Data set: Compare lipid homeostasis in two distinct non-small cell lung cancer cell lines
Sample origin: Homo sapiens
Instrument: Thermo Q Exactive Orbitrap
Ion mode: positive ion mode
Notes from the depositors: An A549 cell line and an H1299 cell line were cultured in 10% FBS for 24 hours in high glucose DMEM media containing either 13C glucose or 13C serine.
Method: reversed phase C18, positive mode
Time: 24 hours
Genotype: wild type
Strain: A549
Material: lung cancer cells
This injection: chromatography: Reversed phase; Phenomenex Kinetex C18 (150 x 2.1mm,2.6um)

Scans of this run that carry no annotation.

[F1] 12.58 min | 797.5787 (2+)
ProductMz | Relative
57.070 | 7.1
67.054 | 4.7
69.070 | 4.3
71.085 | 7.9
79.054 | 3.3
81.070 | 5.9
85.101 | 5.8
86.096 | 18.3
91.054 | 5.2
93.070 | 3.7
95.085 | 8.1
105.070 | 3.2
109.101 | 4.5
124.999 | 3.3
146.982 | 28.6
164.008 | 3.2
167.979 | 4.2
184.073 | 100.0
185.076 | 7.6
592.574 | 4.9
614.559 | 8.3
656.557 | 23.7

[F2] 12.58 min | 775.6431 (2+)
ProductMz | Relative
86.096 | 6.9
124.999 | 3.3
184.073 | 100.0
185.077 | 4.6

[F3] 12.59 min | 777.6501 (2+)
ProductMz | Relative
67.054 | 5.4
79.054 | 4.6
81.070 | 4.2
86.096 | 9.2
91.054 | 4.3
93.070 | 4.0
95.085 | 4.0
124.999 | 3.1
184.073 | 100.0
294.314 | 3.4
385.273 | 6.7
386.276 | 9.8
392.292 | 3.0

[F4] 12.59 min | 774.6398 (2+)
ProductMz | Relative
86.096 | 7.4
120.966 | 8.0
164.008 | 6.4
184.073 | 100.0
185.077 | 6.7

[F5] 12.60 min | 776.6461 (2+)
ProductMz | Relative
55.054 | 3.0
67.054 | 11.0
69.070 | 4.1
79.054 | 10.8
81.070 | 9.8
86.096 | 6.7
91.054 | 8.8
93.070 | 11.4
95.085 | 7.1
105.070 | 5.8
107.085 | 4.3
117.070 | 3.5
119.085 | 4.9
120.966 | 3.8
121.101 | 3.2
125.000 | 4.5
131.085 | 5.3
133.101 | 3.3
145.101 | 3.5
184.073 | 100.0
185.077 | 9.7
294.315 | 9.5
307.298 | 3.6
385.273 | 28.3
392.291 | 11.9

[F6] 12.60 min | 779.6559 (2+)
ProductMz | Relative
67.054 | 4.8
79.054 | 4.0
81.070 | 4.9
86.096 | 8.6
91.054 | 5.4
93.070 | 6.3
95.085 | 4.2
105.070 | 3.9
119.085 | 3.1
120.966 | 3.5
124.999 | 3.7
184.073 | 100.0
185.077 | 5.0
294.315 | 5.5
388.283 | 18.1
392.293 | 6.3

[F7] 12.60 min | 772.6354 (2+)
ProductMz | Relative
86.096 | 8.7
124.999 | 3.5
184.073 | 100.0
185.077 | 5.7

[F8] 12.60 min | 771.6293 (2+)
ProductMz | Relative
86.096 | 10.4
125.000 | 3.5
184.073 | 100.0
185.077 | 5.9
630.552 | 4.2

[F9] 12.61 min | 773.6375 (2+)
ProductMz | Relative
86.096 | 7.8
125.000 | 3.0
184.073 | 100.0
185.076 | 4.6

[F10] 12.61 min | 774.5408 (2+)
ProductMz | Relative
81.070 | 3.3
86.096 | 8.3
95.085 | 3.4
120.966 | 16.2
125.000 | 3.4
164.008 | 12.2
184.073 | 100.0
185.077 | 7.5
307.299 | 4.5
463.220 | 4.9
633.518 | 6.7
731.497 | 7.5

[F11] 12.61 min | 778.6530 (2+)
ProductMz | Relative
81.070 | 3.0
86.096 | 7.6
120.966 | 6.6
125.000 | 3.1
164.008 | 4.9
184.073 | 100.0
185.077 | 12.5
637.538 | 3.9
735.508 | 3.5

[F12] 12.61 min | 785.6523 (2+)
ProductMz | Relative
86.096 | 8.7
146.981 | 4.9
184.073 | 100.0

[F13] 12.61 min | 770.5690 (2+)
ProductMz | Relative
86.096 | 8.4
125.000 | 3.2
184.073 | 100.0
629.547 | 4.9

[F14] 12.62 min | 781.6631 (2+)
ProductMz | Relative
57.070 | 3.3
86.096 | 9.1
184.073 | 100.0
185.076 | 4.2
388.284 | 3.5

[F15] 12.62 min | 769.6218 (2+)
ProductMz | Relative
86.096 | 9.2
184.073 | 100.0
185.077 | 7.4

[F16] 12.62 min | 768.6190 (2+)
ProductMz | Relative
57.070 | 3.9
86.096 | 10.7
125.000 | 3.0
146.982 | 4.8
184.073 | 100.0
185.077 | 10.0

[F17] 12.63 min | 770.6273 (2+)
ProductMz | Relative
86.096 | 8.6
125.000 | 3.4
184.073 | 100.0
185.077 | 3.3
629.548 | 5.3

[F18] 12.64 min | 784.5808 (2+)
ProductMz | Relative
57.070 | 3.2
71.085 | 3.7
86.096 | 15.5
125.000 | 3.3
146.982 | 31.2
184.073 | 100.0
185.077 | 8.9
579.534 | 7.4
601.514 | 8.7
725.504 | 3.2

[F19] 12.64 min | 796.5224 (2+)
ProductMz | Relative
83.085 | 3.0
86.096 | 16.5
95.085 | 4.1
124.937 | 10.7
125.000 | 4.2
146.981 | 23.2
167.979 | 26.0
184.073 | 100.0
185.076 | 7.3
185.990 | 6.7
226.022 | 3.3
591.569 | 3.8
613.552 | 4.6
655.557 | 5.2
753.477 | 3.1
796.519 | 24.3

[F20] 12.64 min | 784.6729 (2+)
ProductMz | Relative
57.070 | 3.5
71.085 | 3.4
86.096 | 18.1
95.086 | 3.3
124.999 | 3.1
146.981 | 26.4
184.073 | 100.0
185.077 | 9.3
579.533 | 4.9
601.512 | 8.0

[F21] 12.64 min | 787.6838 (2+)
ProductMz | Relative
86.096 | 12.7
125.000 | 4.0
146.981 | 17.6
184.073 | 100.0
185.077 | 6.7
582.542 | 3.0
604.526 | 4.5

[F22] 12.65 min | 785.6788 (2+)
ProductMz | Relative
86.096 | 9.0
125.000 | 4.0
146.981 | 3.8
184.073 | 100.0

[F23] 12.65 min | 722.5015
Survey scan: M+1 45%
ProductMz | Relative
59.060 | 9.8
60.056 | 100.0
184.073 | 3.0
581.539 | 3.4

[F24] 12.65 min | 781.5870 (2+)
ProductMz | Relative
57.070 | 6.0
60.044 | 3.1
71.085 | 6.4
85.101 | 5.0
86.096 | 8.2
125.000 | 3.9
184.073 | 100.0
185.077 | 3.7

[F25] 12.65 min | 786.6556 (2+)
ProductMz | Relative
86.096 | 9.5
125.000 | 4.4
146.981 | 3.6
184.073 | 100.0
185.077 | 7.8

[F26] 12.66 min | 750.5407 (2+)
ProductMz | Relative
55.054 | 3.1
57.070 | 4.0
67.054 | 6.0
69.070 | 5.4
71.086 | 3.8
81.070 | 8.8
83.085 | 5.5
86.096 | 7.1
93.070 | 3.6
95.085 | 11.0
97.101 | 3.8
109.101 | 4.0
120.966 | 21.9
121.101 | 3.9
135.116 | 3.2
164.008 | 18.5
184.073 | 100.0
185.077 | 12.0
609.570 | 11.4
707.500 | 7.3

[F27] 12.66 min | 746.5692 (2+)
ProductMz | Relative
86.096 | 7.2
95.085 | 3.2
125.000 | 3.5
184.073 | 100.0
605.549 | 13.3

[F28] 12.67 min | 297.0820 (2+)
ProductMz | Relative
91.057 | 3.3
266.998 | 3.6
281.050 | 10.8
283.030 | 20.7
299.061 | 100.0

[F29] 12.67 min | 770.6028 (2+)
ProductMz | Relative
57.070 | 4.2
71.085 | 3.6
81.070 | 3.9
86.096 | 8.2
93.070 | 3.2
95.085 | 4.6
125.000 | 3.4
184.073 | 100.0
341.304 | 11.1
629.547 | 10.9

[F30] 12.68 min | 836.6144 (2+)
ProductMz | Relative
86.096 | 12.0
95.086 | 3.4
146.982 | 7.1
184.073 | 100.0
653.542 | 3.4

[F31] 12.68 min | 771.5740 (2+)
ProductMz | Relative
57.070 | 4.7
71.085 | 3.5
81.070 | 3.9
86.096 | 8.2
95.085 | 4.1
125.000 | 3.4
184.073 | 100.0
185.077 | 6.1
341.303 | 5.0
342.308 | 5.9
630.550 | 9.5

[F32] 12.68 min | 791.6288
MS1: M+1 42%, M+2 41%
ProductMz | Relative
86.096 | 9.0
125.000 | 3.1
146.982 | 3.4
184.073 | 100.0
185.077 | 3.0

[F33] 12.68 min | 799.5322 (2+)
ProductMz | Relative
86.096 | 11.9
124.937 | 4.1
124.999 | 3.7
146.981 | 16.1
167.979 | 9.8
184.073 | 100.0
185.077 | 4.2
185.991 | 4.1
616.564 | 5.0
658.572 | 5.0
799.531 | 7.9

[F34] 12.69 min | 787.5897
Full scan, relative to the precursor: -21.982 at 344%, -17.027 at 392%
ProductMz | Relative
86.096 | 13.1
125.000 | 3.3
146.982 | 13.6
184.073 | 100.0
185.077 | 7.0
604.528 | 3.2

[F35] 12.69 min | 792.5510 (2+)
ProductMz | Relative
86.096 | 10.8
120.966 | 11.3
125.000 | 4.4
146.982 | 6.2
164.008 | 10.8
184.073 | 100.0
185.077 | 11.1
341.304 | 3.5
629.550 | 3.0
651.530 | 12.1

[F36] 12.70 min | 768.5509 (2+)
ProductMz | Relative
57.070 | 6.7
67.054 | 4.3
69.070 | 3.5
71.085 | 6.7
81.070 | 5.1
83.085 | 4.2
85.101 | 5.0
86.096 | 12.8
95.085 | 5.9
97.101 | 3.1
104.107 | 3.1
109.101 | 3.8
120.966 | 32.8
125.000 | 3.3
146.981 | 5.4
164.008 | 37.2
184.073 | 100.0
185.077 | 8.5
341.304 | 3.5
605.548 | 15.7
627.530 | 18.8
725.505 | 3.9

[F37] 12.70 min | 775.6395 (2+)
ProductMz | Relative
86.096 | 7.7
120.966 | 9.3
124.999 | 3.3
164.008 | 6.1
184.073 | 100.0
634.523 | 3.2
732.500 | 3.0

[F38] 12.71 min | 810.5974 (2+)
ProductMz | Relative
57.070 | 4.9
67.054 | 4.0
69.070 | 4.9
71.073 | 4.2
71.085 | 6.5
81.070 | 4.0
83.085 | 3.8
85.101 | 3.3
86.096 | 37.2
95.085 | 7.2
97.101 | 4.7
109.101 | 4.9
146.981 | 100.0
184.073 | 59.7
185.076 | 4.2
605.548 | 20.3
627.528 | 35.3
751.524 | 9.6
810.586 | 6.0

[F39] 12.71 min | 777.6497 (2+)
ProductMz | Relative
86.096 | 9.3
120.966 | 14.7
124.999 | 4.0
164.008 | 12.1
184.073 | 100.0
185.077 | 4.8
636.535 | 5.8
734.511 | 4.9

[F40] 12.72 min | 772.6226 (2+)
ProductMz | Relative
86.096 | 7.5
120.966 | 4.6
124.999 | 3.3
164.008 | 3.5
184.073 | 100.0
631.552 | 6.2

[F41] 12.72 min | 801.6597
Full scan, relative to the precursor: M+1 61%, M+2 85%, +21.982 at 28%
ProductMz | Relative
86.096 | 8.3
125.000 | 3.4
184.073 | 100.0
185.077 | 4.7

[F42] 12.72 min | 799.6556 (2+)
ProductMz | Relative
86.096 | 9.4
184.073 | 100.0
185.077 | 4.0

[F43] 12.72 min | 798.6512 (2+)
ProductMz | Relative
86.096 | 8.4
125.000 | 3.6
184.073 | 100.0
185.077 | 6.9

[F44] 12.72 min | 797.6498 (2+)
ProductMz | Relative
86.096 | 9.2
125.000 | 3.8
184.073 | 100.0
185.076 | 5.7

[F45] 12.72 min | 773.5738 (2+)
ProductMz | Relative
86.096 | 8.4
120.966 | 6.5
125.000 | 3.7
164.008 | 7.5
184.073 | 100.0
185.077 | 7.1
344.314 | 4.5
632.553 | 6.9

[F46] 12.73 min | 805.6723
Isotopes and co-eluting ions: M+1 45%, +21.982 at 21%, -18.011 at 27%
ProductMz | Relative
86.096 | 8.9
184.073 | 100.0
185.077 | 4.3

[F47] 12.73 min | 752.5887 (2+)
ProductMz | Relative
55.054 | 21.1
57.070 | 22.0
67.054 | 45.9
69.070 | 31.3
71.085 | 15.1
79.054 | 36.8
81.070 | 56.8
83.085 | 20.6
91.054 | 36.6
93.070 | 41.1
95.085 | 66.6
97.065 | 17.0
105.070 | 23.3
107.085 | 28.1
109.101 | 23.4
117.070 | 16.2
119.085 | 28.4
121.101 | 27.8
129.055 | 23.0
131.085 | 20.0
133.101 | 22.5
147.116 | 15.4
203.179 | 21.2
294.315 | 47.5
307.299 | 16.8
361.273 | 100.0
392.291 | 65.5
611.569 | 98.4

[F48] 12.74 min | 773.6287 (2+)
ProductMz | Relative
86.096 | 8.5
120.966 | 12.2
125.000 | 4.0
164.008 | 10.4
184.073 | 100.0
185.076 | 7.2
344.314 | 3.3
610.565 | 5.2
632.551 | 8.9

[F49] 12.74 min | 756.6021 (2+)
ProductMz | Relative
57.070 | 12.3
58.073 | 5.0
67.054 | 13.2
69.070 | 14.2
71.085 | 13.6
73.092 | 5.1
79.054 | 7.1
81.070 | 19.2
83.085 | 9.8
85.101 | 9.0
91.054 | 6.6
93.070 | 9.8
95.085 | 18.3
97.101 | 12.5
107.085 | 6.5
109.101 | 8.0
111.117 | 5.6
119.085 | 5.8
121.101 | 8.1
133.101 | 5.7
135.117 | 6.5
184.073 | 10.6
265.252 | 5.4
364.283 | 8.1
365.287 | 11.3
392.293 | 6.2
393.294 | 5.1
615.583 | 100.0

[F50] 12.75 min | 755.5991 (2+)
ProductMz | Relative
55.054 | 7.9
57.070 | 20.9
67.054 | 27.4
69.070 | 21.0
71.085 | 20.1
79.054 | 16.3
81.070 | 31.7
83.086 | 13.3
85.101 | 10.6
91.054 | 16.4
93.070 | 19.6
95.085 | 31.9
97.101 | 11.6
105.070 | 10.0
107.085 | 15.3
109.101 | 14.4
119.085 | 19.6
121.101 | 14.1
131.085 | 8.5
132.065 | 8.3
133.101 | 15.1
135.117 | 9.1
184.073 | 21.5
203.180 | 10.8
294.314 | 26.6
364.283 | 49.0
392.291 | 25.9
614.578 | 100.0

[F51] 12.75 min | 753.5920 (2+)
ProductMz | Relative
55.054 | 10.8
57.070 | 17.2
67.054 | 31.5
69.070 | 32.0
79.054 | 17.9
81.070 | 37.9
83.085 | 23.2
85.101 | 10.8
91.054 | 15.9
93.070 | 18.8
95.085 | 34.0
97.065 | 12.3
97.101 | 13.4
105.070 | 12.0
107.085 | 12.6
109.101 | 14.9
119.085 | 16.7
121.101 | 19.5
129.054 | 11.2
133.101 | 13.7
184.074 | 17.2
294.314 | 19.2
295.318 | 14.3
361.273 | 26.3
362.276 | 30.4
392.291 | 15.9
393.294 | 16.5
612.573 | 100.0
